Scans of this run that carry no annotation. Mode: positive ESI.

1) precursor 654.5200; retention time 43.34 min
(311.2707, 39)
(443.4094, 2)
(597.2477, 3)
(598.2376, 17)
(599.2492, 3)
(637.4418, 100)
(638.2261, 3)

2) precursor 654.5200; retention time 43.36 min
(311.3030, 41)
(443.3879, 2)
(597.3159, 4)
(598.2714, 17)
(599.2973, 4)
(636.8843, 9)
(637.5120, 100)
(638.2175, 3)

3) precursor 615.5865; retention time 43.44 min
(183.1640, 12)
(305.0031, 10)
(332.3352, 20)
(357.1234, 10)
(380.4182, 10)
(385.3189, 15)
(427.8135, 13)
(472.3513, 13)
(480.9630, 21)
(488.4254, 11)
(515.1488, 29)
(527.7730, 15)
(531.9443, 12)
(556.3864, 12)
(557.2894, 16)
(559.3378, 68)
(560.4650, 19)
(563.2381, 24)
(569.4097, 10)
(570.3252, 21)
(571.5155, 11)
(579.4215, 12)
(580.4298, 21)
(584.6983, 13)
(597.5396, 33)
(598.5096, 57)
(599.4913, 11)
(607.2813, 100)

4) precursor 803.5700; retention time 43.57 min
(203.0401, 4)
(204.1090, 4)
(219.1001, 100)
(220.0919, 69)
(221.1928, 16)
(422.2010, 2)
(455.4036, 3)
(494.3449, 2)
(504.3275, 3)
(559.6442, 2)
(561.4688, 6)
(562.3522, 6)
(598.2870, 4)
(616.8355, 4)
(648.5537, 2)
(673.3956, 5)
(674.5427, 3)
(709.0012, 3)
(729.5204, 9)
(730.4451, 7)
(745.5327, 3)
(767.5845, 3)
(779.2681, 3)
(784.9635, 12)
(785.7100, 21)
(786.4939, 46)
(787.6537, 3)
(793.0280, 2)

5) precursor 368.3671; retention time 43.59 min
(152.1111, 10)
(178.9735, 6)
(186.2173, 5)
(199.0044, 9)
(206.1732, 5)
(213.2403, 7)
(225.2054, 7)
(228.2086, 8)
(242.2119, 8)
(252.7278, 5)
(255.2214, 5)
(256.1555, 17)
(270.1823, 6)
(280.2893, 5)
(297.3432, 63)
(298.3190, 10)
(299.2221, 6)
(307.3067, 5)
(308.2715, 6)
(309.2569, 8)
(312.3046, 6)
(315.1249, 6)
(324.3112, 8)
(327.2113, 15)
(332.2835, 6)
(348.2752, 8)
(350.3946, 74)
(351.3300, 100)

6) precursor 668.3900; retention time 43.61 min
(116.9686, 4)
(147.1187, 4)
(165.0328, 8)
(195.0381, 10)
(215.1445, 4)
(223.0536, 14)
(224.0580, 14)
(241.0642, 5)
(242.0688, 4)
(279.1166, 13)
(280.1205, 12)
(281.1227, 5)
(297.1282, 4)
(311.2976, 12)
(336.1850, 4)
(353.1916, 7)
(354.1934, 10)
(433.1573, 6)
(434.1606, 17)
(435.1647, 16)
(454.1289, 13)
(455.1325, 14)
(509.1896, 4)
(510.1943, 25)
(511.1964, 39)
(567.2621, 5)
(622.3217, 11)
(623.3226, 100)

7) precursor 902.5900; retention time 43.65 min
(257.1758, 10)
(391.7671, 12)
(403.3318, 14)
(427.4436, 8)
(461.5385, 14)
(519.4673, 6)
(575.5468, 12)
(601.6488, 6)
(603.7216, 100)
(621.3906, 23)
(629.6188, 6)
(664.2618, 9)
(690.5493, 22)
(707.6538, 6)
(709.0358, 9)
(724.5492, 9)
(814.6573, 7)
(817.6133, 28)
(830.9790, 9)
(842.8192, 6)
(846.3892, 23)
(858.9586, 6)
(866.4933, 9)
(867.1003, 7)
(870.7260, 8)
(880.6428, 16)
(882.5499, 7)
(885.9351, 50)

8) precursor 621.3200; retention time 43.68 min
(215.1275, 5)
(241.1635, 8)
(271.2063, 15)
(279.1072, 5)
(335.1530, 19)
(377.1601, 3)
(433.1596, 19)
(453.0927, 4)
(509.1945, 42)
(565.2646, 100)
(566.1135, 2)
(621.3278, 45)

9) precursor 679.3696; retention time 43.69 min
(183.9956, 32)
(221.1887, 6)
(281.3125, 16)
(291.3645, 18)
(329.2944, 9)
(393.3223, 9)
(409.4341, 11)
(435.4047, 19)
(489.4739, 34)
(579.4632, 17)
(607.5118, 9)
(617.8215, 13)
(619.7351, 32)
(621.7464, 36)
(623.2955, 19)
(644.5364, 12)
(661.5696, 100)
(662.6237, 36)

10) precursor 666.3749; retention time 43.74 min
(215.1452, 3)
(223.0536, 3)
(271.2082, 7)
(279.1167, 9)
(335.1800, 11)
(433.1575, 5)
(453.1272, 7)
(509.1898, 39)
(565.2531, 16)
(621.3159, 100)

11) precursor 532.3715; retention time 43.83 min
(149.0969, 2)
(191.1452, 9)
(213.1266, 17)
(273.1621, 3)
(297.3461, 2)
(319.1075, 4)
(375.1750, 100)
(390.9852, 2)
(431.2378, 90)
(439.4302, 3)
(487.3012, 38)

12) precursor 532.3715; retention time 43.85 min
(375.3124, 2)
(431.2253, 28)
(487.2740, 100)
(488.2728, 2)
(514.4169, 7)
(515.4305, 5)

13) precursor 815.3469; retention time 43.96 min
(97.0537, 2)
(108.8512, 3)
(116.9691, 31)
(117.0554, 5)
(184.0752, 24)
(195.0379, 100)
(216.1818, 2)
(311.2968, 8)
(312.2988, 3)
(480.1621, 2)
(505.2333, 2)

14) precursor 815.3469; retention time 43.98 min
(184.1825, 2)
(194.9640, 100)
(219.1940, 3)
(311.2584, 15)
(481.3143, 2)
(596.4323, 3)
(597.4583, 2)
(609.2399, 3)
(637.4392, 2)
(673.6049, 3)
(686.5012, 3)
(757.7413, 2)
(780.6428, 3)
(797.5349, 5)
(798.6643, 5)

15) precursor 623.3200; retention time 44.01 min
(147.1181, 5)
(148.1216, 3)
(189.1653, 1)
(190.1694, 1)
(215.1454, 1)
(223.0540, 1)
(224.0568, 1)
(239.0491, 1)
(240.0527, 1)
(244.9997, 4)
(246.0033, 1)
(247.0046, 1)
(280.1204, 1)
(295.1129, 1)
(296.1152, 2)
(321.0309, 1)
(322.0341, 1)
(352.1788, 1)
(377.0948, 3)
(378.0978, 3)
(379.0993, 1)
(433.1579, 14)
(434.1610, 25)
(435.1637, 13)
(510.1980, 1)
(511.2010, 1)
(566.2557, 1)
(623.3229, 100)

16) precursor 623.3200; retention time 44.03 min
(215.1408, 5)
(239.0916, 5)
(242.2050, 7)
(271.2399, 7)
(272.1709, 9)
(273.1982, 6)
(279.1087, 6)
(280.1609, 6)
(295.1028, 6)
(321.0329, 6)
(335.1787, 8)
(336.2587, 10)
(337.1898, 8)
(352.2639, 6)
(361.1001, 8)
(377.1144, 11)
(378.1194, 8)
(417.1780, 53)
(433.1742, 52)
(434.1784, 89)
(435.1852, 24)
(454.1315, 7)
(509.2234, 5)
(510.2476, 30)
(511.2648, 40)
(565.4176, 5)
(566.3572, 43)
(567.3044, 100)

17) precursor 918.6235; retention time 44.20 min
(293.3235, 2)
(298.3357, 9)
(309.1774, 4)
(498.5062, 2)
(565.3149, 2)
(587.4492, 5)
(593.5370, 3)
(607.4305, 3)
(608.8323, 2)
(621.3650, 100)
(622.4862, 4)
(634.6937, 6)
(637.3054, 29)
(704.6169, 2)
(758.7018, 4)
(818.6191, 5)
(833.6321, 11)
(838.5338, 3)
(860.0339, 2)
(860.6870, 2)
(864.5453, 4)
(900.5283, 2)
(901.9183, 8)

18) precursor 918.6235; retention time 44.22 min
(273.2773, 5)
(431.1961, 3)
(473.2767, 3)
(502.4850, 2)
(621.3140, 100)
(637.3860, 19)
(696.6462, 3)
(724.4194, 2)
(735.5166, 3)
(751.6071, 4)
(833.7332, 11)
(859.2782, 3)
(875.0262, 2)
(888.7101, 3)
(899.7034, 4)
(901.0807, 10)
(901.8158, 4)

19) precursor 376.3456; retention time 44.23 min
(91.0550, 23)
(147.0221, 10)
(151.0182, 8)
(163.0159, 15)
(223.0539, 11)
(239.0486, 10)
(244.9998, 38)
(264.0516, 23)
(319.1117, 18)
(320.1157, 43)
(321.0314, 100)
(358.3438, 9)

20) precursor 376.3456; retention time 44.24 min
(223.0386, 5)
(225.0186, 2)
(233.1068, 2)
(261.3093, 3)
(280.1235, 2)
(293.2307, 2)
(316.2543, 3)
(320.0897, 35)
(321.0258, 100)
(321.8285, 2)
(327.3493, 2)
(331.2581, 2)
(334.3534, 2)
(341.1611, 6)
(358.3287, 12)
(359.2786, 44)

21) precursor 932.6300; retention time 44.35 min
(287.0349, 26)
(311.3562, 58)
(312.3221, 59)
(327.2082, 19)
(328.2003, 30)
(382.7930, 20)
(457.6795, 16)
(465.2231, 23)
(516.2072, 21)
(542.0531, 32)
(547.6138, 20)
(568.1707, 50)
(604.5438, 48)
(621.1162, 44)
(622.5737, 21)
(623.4938, 100)
(631.5291, 29)
(637.2598, 37)
(639.4869, 27)
(709.3242, 42)
(838.7942, 31)
(848.1135, 17)
(855.8635, 41)
(888.4668, 40)
(889.7050, 32)
(902.4457, 22)
(914.6082, 89)
(915.5831, 82)

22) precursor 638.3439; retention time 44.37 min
(181.1055, 2)
(311.2956, 3)
(337.0278, 3)
(393.0885, 9)
(394.0951, 6)
(509.1712, 2)
(525.1823, 11)
(526.1882, 30)
(581.2466, 14)
(582.2509, 100)

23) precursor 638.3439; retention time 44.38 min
(311.3487, 3)
(526.2430, 3)
(581.2941, 16)
(582.2663, 100)
(583.2978, 4)
(621.3178, 86)

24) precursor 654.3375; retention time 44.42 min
(133.0871, 8)
(311.2968, 100)
(329.0989, 3)
(409.0703, 4)
(410.0698, 3)
(541.1590, 4)
(542.1650, 13)
(597.2219, 5)
(598.2283, 41)

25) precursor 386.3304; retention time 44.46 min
(95.0863, 5)
(99.0299, 4)
(109.1007, 5)
(130.1229, 6)
(226.0197, 5)
(289.7420, 4)
(297.2805, 6)
(311.0858, 100)
(315.2522, 6)
(321.9674, 4)
(326.1850, 29)
(368.3422, 18)
(369.3074, 6)

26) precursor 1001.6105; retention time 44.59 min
(214.9256, 8)
(220.7471, 9)
(307.2075, 15)
(356.6670, 8)
(386.7763, 22)
(485.3222, 7)
(503.4081, 15)
(505.4311, 8)
(558.5914, 10)
(643.3654, 100)
(677.4107, 9)
(684.4750, 11)
(697.6786, 16)
(720.2375, 8)
(735.2986, 8)
(779.2664, 18)
(780.6193, 20)
(823.8147, 11)
(869.6118, 7)
(916.7208, 12)
(943.6272, 8)
(957.7051, 9)
(963.5751, 10)
(966.7238, 11)
(977.9025, 12)
(980.0198, 15)
(984.0870, 12)
(988.1188, 10)

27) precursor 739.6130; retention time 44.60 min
(94.0466, 5)
(98.9856, 6)
(112.1480, 6)
(121.1132, 6)
(154.8140, 4)
(174.9934, 6)
(213.1266, 22)
(214.1304, 8)
(280.9413, 5)
(355.1620, 4)
(493.9471, 5)
(521.3323, 5)
(522.2654, 6)
(532.2819, 34)
(533.2859, 100)
(548.2804, 11)
(549.2820, 21)
(598.8218, 6)
(682.3500, 15)
(683.3538, 25)
(697.2275, 6)
(706.8397, 6)
(724.3994, 8)

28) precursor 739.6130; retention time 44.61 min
(440.8210, 2)
(458.3898, 3)
(521.4211, 3)
(522.2897, 9)
(532.2881, 22)
(533.3778, 63)
(534.3359, 9)
(548.3350, 8)
(549.2634, 26)
(550.3455, 5)
(598.5994, 4)
(611.2014, 2)
(651.5479, 2)
(665.5150, 3)
(680.3373, 2)
(683.2703, 100)
(684.4172, 16)
(703.6925, 3)
(721.6373, 8)
(722.3737, 3)

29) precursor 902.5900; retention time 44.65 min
(310.2698, 5)
(355.2821, 6)
(383.4596, 8)
(407.3904, 8)
(504.1008, 4)
(512.1744, 14)
(556.3584, 6)
(577.5984, 9)
(593.3788, 9)
(603.5787, 100)
(631.5452, 7)
(642.5294, 6)
(645.5397, 7)
(692.5500, 10)
(695.5486, 5)
(703.6591, 6)
(723.4955, 11)
(756.7056, 5)
(759.6403, 4)
(813.5822, 15)
(817.6289, 6)
(825.8865, 17)
(843.6321, 6)
(846.2874, 16)
(856.7371, 6)
(873.9645, 14)
(874.6074, 4)
(885.9169, 31)

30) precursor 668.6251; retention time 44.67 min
(223.0517, 3)
(272.2133, 3)
(273.2147, 2)
(279.1165, 2)
(280.1201, 4)
(335.1769, 3)
(336.1835, 6)
(337.1868, 3)
(435.1590, 3)
(455.1295, 3)
(509.1870, 5)
(510.1922, 16)
(511.1950, 23)
(566.2550, 5)
(567.2576, 10)
(622.3193, 11)
(623.3223, 100)

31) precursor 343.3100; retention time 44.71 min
(81.0806, 24)
(82.1025, 10)
(83.0955, 20)
(84.1116, 8)
(86.1174, 6)
(95.1200, 29)
(96.0776, 16)
(97.0916, 33)
(98.1040, 18)
(99.1297, 4)
(109.0921, 20)
(112.0917, 11)
(123.0825, 22)
(124.0589, 20)
(125.0386, 6)
(137.1089, 10)
(138.1764, 11)
(151.1717, 9)
(152.1735, 7)
(249.2274, 5)
(250.2126, 17)
(251.2842, 4)
(267.2842, 11)
(268.2555, 52)
(269.2479, 23)
(285.3525, 20)
(286.2563, 100)
(287.2374, 47)

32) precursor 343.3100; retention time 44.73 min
(81.0827, 21)
(82.1047, 10)
(83.0975, 14)
(86.1147, 3)
(89.1179, 3)
(95.0863, 24)
(96.1291, 17)
(97.1157, 30)
(99.1389, 6)
(109.0993, 20)
(110.1364, 19)
(111.1063, 15)
(124.0974, 16)
(126.1481, 4)
(137.1160, 13)
(154.1539, 4)
(165.1960, 3)
(166.2083, 3)
(180.1635, 3)
(249.2877, 6)
(251.2656, 4)
(266.2892, 5)
(267.2564, 14)
(268.2685, 54)
(269.2614, 18)
(285.3022, 16)
(286.3047, 100)
(287.2787, 43)

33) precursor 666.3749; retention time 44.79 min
(215.1452, 3)
(223.0541, 3)
(271.2085, 7)
(279.1171, 9)
(335.1802, 11)
(433.1579, 4)
(453.1272, 7)
(509.1899, 37)
(565.2534, 16)
(621.3161, 100)

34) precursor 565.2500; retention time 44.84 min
(215.0622, 5)
(241.1505, 4)
(271.1525, 11)
(279.0863, 6)
(281.2462, 3)
(309.3036, 2)
(335.1439, 19)
(453.1401, 7)
(509.1798, 100)

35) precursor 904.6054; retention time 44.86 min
(221.0361, 27)
(261.9445, 49)
(438.2645, 14)
(496.5642, 16)
(505.5786, 27)
(519.4648, 16)
(521.0768, 16)
(530.2069, 15)
(594.2094, 51)
(603.6489, 39)
(605.6357, 72)
(607.6503, 16)
(623.4090, 54)
(633.6232, 15)
(639.4621, 33)
(650.4381, 16)
(676.7440, 16)
(686.6588, 27)
(702.4935, 42)
(712.1467, 18)
(755.8398, 18)
(761.4534, 51)
(774.9104, 19)
(819.4983, 15)
(829.8201, 32)
(830.8011, 56)
(886.7173, 33)
(887.6750, 100)

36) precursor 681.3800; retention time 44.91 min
(195.1396, 7)
(310.2040, 11)
(311.3174, 13)
(313.1921, 6)
(323.2435, 27)
(356.0475, 15)
(395.4632, 5)
(397.4063, 19)
(399.3720, 12)
(512.2124, 5)
(538.6185, 6)
(540.5256, 12)
(548.8770, 9)
(558.5487, 10)
(569.5387, 7)
(588.0311, 8)
(593.3669, 5)
(609.4748, 9)
(621.3755, 23)
(622.4522, 100)
(625.4272, 13)
(636.2585, 6)
(651.6739, 17)
(654.5279, 6)
(663.6437, 50)
(664.5528, 8)
(671.8167, 9)
(673.1028, 8)

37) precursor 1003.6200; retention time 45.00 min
(219.1460, 16)
(481.0862, 26)
(485.2185, 16)
(570.1564, 31)
(595.6614, 16)
(642.5574, 30)
(644.4047, 100)
(645.4166, 57)
(657.5167, 20)
(687.5792, 19)
(703.7645, 26)
(716.4489, 18)
(748.5490, 24)
(811.7009, 50)
(814.1841, 25)
(824.7821, 45)
(849.2723, 19)
(902.4757, 25)
(914.9487, 30)
(918.5273, 26)
(946.7277, 18)
(947.6260, 60)
(957.6194, 26)
(960.5420, 58)
(965.2876, 32)
(973.5167, 14)
(985.4841, 33)
(986.8047, 19)

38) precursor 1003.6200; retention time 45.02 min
(457.1860, 8)
(485.4377, 6)
(497.1743, 7)
(507.2130, 7)
(517.6160, 9)
(556.9637, 6)
(558.3535, 4)
(600.1956, 4)
(643.4089, 18)
(644.5339, 15)
(645.3643, 17)
(667.6620, 7)
(678.6990, 3)
(699.4109, 8)
(703.6606, 13)
(737.6827, 3)
(749.7443, 3)
(758.1117, 15)
(767.4209, 12)
(840.4390, 6)
(877.6914, 4)
(907.3602, 4)
(931.2457, 5)
(938.4490, 6)
(943.6226, 5)
(960.0304, 7)
(985.7396, 5)
(1003.6060, 100)

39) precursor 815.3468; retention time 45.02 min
(116.9690, 29)
(156.2062, 2)
(184.0750, 45)
(185.0784, 3)
(195.0378, 100)
(311.2977, 3)
(456.3455, 2)
(672.9189, 3)
(739.8211, 2)
(785.4319, 2)

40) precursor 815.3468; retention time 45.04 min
(184.0110, 8)
(194.9335, 100)
(219.1763, 3)
(457.3537, 18)
(559.6600, 2)
(580.3278, 2)
(630.6362, 5)
(686.3354, 4)
(755.5828, 48)
(758.6837, 3)
(770.6033, 2)
(779.5304, 3)
(796.6212, 5)
(797.5098, 3)
(798.6302, 3)

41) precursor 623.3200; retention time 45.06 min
(147.1180, 3)
(148.1215, 1)
(161.1333, 1)
(189.1654, 1)
(190.1692, 1)
(239.0470, 1)
(244.9993, 2)
(279.1166, 1)
(280.1200, 1)
(295.1115, 1)
(296.1153, 1)
(321.0309, 1)
(322.0328, 1)
(377.0943, 2)
(378.0976, 2)
(379.0995, 1)
(433.1579, 10)
(434.1610, 20)
(435.1635, 10)
(510.1909, 1)
(566.2565, 1)
(567.2610, 1)
(623.3226, 100)

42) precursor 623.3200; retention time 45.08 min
(241.1714, 5)
(242.1654, 6)
(271.2592, 7)
(272.1951, 9)
(273.2729, 6)
(279.1208, 6)
(280.1568, 5)
(296.0817, 5)
(335.1385, 5)
(336.1707, 10)
(337.1546, 9)
(352.2477, 5)
(361.1791, 5)
(377.1009, 7)
(378.1050, 7)
(417.1649, 32)
(433.1976, 40)
(434.1615, 66)
(435.1713, 19)
(453.0826, 5)
(454.1623, 8)
(509.2415, 7)
(510.2431, 26)
(511.2176, 34)
(565.2775, 4)
(566.3008, 33)
(567.2783, 99)
(623.3247, 100)

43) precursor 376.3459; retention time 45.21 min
(101.0841, 2)
(163.0936, 4)
(164.9762, 3)
(261.1146, 2)
(278.1043, 4)
(319.1237, 4)
(320.1930, 7)
(321.0531, 21)
(341.3550, 8)
(344.1142, 4)
(359.4100, 100)

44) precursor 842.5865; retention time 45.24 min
(269.2326, 28)
(398.2692, 21)
(447.6808, 19)
(485.7515, 25)
(559.6394, 26)
(576.4062, 21)
(614.1849, 42)
(620.3455, 32)
(624.4740, 31)
(637.4510, 21)
(643.2225, 32)
(650.4550, 21)
(690.0797, 50)
(722.4910, 69)
(724.2009, 21)
(731.6770, 25)
(742.4791, 20)
(750.6334, 20)
(754.4464, 20)
(767.1931, 35)
(768.7648, 23)
(781.3375, 30)
(791.6224, 23)
(802.7946, 31)
(804.5470, 19)
(807.8494, 43)
(824.6801, 100)
(825.5540, 35)

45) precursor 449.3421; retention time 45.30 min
(85.1111, 4)
(123.1441, 5)
(181.0601, 16)
(182.1014, 11)
(183.0933, 14)
(211.2585, 4)
(221.2675, 4)
(249.2429, 5)
(253.1118, 6)
(291.1776, 7)
(316.1767, 7)
(319.2748, 4)
(323.3315, 10)
(349.3572, 5)
(373.4401, 4)
(376.1721, 4)
(377.1669, 9)
(378.0982, 7)
(386.0187, 6)
(389.3298, 20)
(393.2317, 18)
(399.3342, 5)
(413.3265, 9)
(414.4964, 5)
(431.2802, 100)
(432.4364, 22)
(440.4464, 6)
(441.3740, 4)

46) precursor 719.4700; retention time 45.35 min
(92.0734, 8)
(105.9927, 7)
(135.0820, 8)
(142.1108, 8)
(184.0749, 100)
(185.0789, 16)
(191.1452, 42)
(192.1474, 29)
(218.1861, 7)
(274.7146, 7)
(278.9804, 10)
(391.7516, 8)
(500.2636, 8)
(501.2753, 7)
(600.2811, 7)
(653.0145, 9)

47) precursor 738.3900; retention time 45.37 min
(167.0672, 1)
(191.1448, 1)
(193.0042, 1)
(213.1276, 3)
(229.1011, 6)
(324.8930, 1)
(532.2824, 13)
(548.2573, 11)
(595.5728, 1)
(609.4757, 1)
(682.3513, 2)
(698.1445, 1)
(738.3953, 100)

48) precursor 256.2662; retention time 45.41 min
(70.0158, 11)
(88.1107, 17)
(102.0768, 42)
(114.0668, 6)
(116.0693, 17)
(128.1277, 3)
(130.0877, 3)
(167.1061, 12)
(171.2121, 4)
(200.1026, 7)
(201.0504, 16)
(210.2172, 9)
(213.0493, 8)
(214.2258, 11)
(219.2116, 7)
(220.9660, 8)
(224.1887, 24)
(228.1112, 10)
(238.2242, 100)
(239.1011, 24)

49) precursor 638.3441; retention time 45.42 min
(337.0250, 3)
(393.0905, 8)
(394.0927, 6)
(496.7271, 2)
(509.1734, 2)
(525.1870, 6)
(526.1879, 29)
(532.2455, 2)
(565.2486, 3)
(581.2476, 15)
(582.2509, 100)
(613.2501, 2)

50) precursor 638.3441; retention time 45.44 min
(526.2223, 2)
(581.2986, 16)
(582.2980, 100)
(583.2221, 4)
(621.3448, 88)

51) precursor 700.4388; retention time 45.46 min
(160.9047, 5)
(182.8591, 5)
(196.0311, 3)
(264.0978, 15)
(283.2548, 4)
(324.6657, 4)
(373.1930, 4)
(407.0151, 4)
(427.1817, 4)
(458.2319, 4)
(459.7656, 4)
(462.7234, 4)
(482.2664, 35)
(492.8029, 4)
(568.9807, 4)
(630.6525, 4)
(663.7640, 4)
(700.4359, 100)

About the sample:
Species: Mus musculus
Mass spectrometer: LTQ Orbitrap Velos
Study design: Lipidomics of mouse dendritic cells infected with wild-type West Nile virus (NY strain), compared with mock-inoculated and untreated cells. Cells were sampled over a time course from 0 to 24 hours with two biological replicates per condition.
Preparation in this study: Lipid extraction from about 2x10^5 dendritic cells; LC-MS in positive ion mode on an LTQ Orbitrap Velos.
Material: dendritic cells
Treatment: mock inoculum
Method: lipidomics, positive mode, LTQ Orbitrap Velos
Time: 12 h
Title: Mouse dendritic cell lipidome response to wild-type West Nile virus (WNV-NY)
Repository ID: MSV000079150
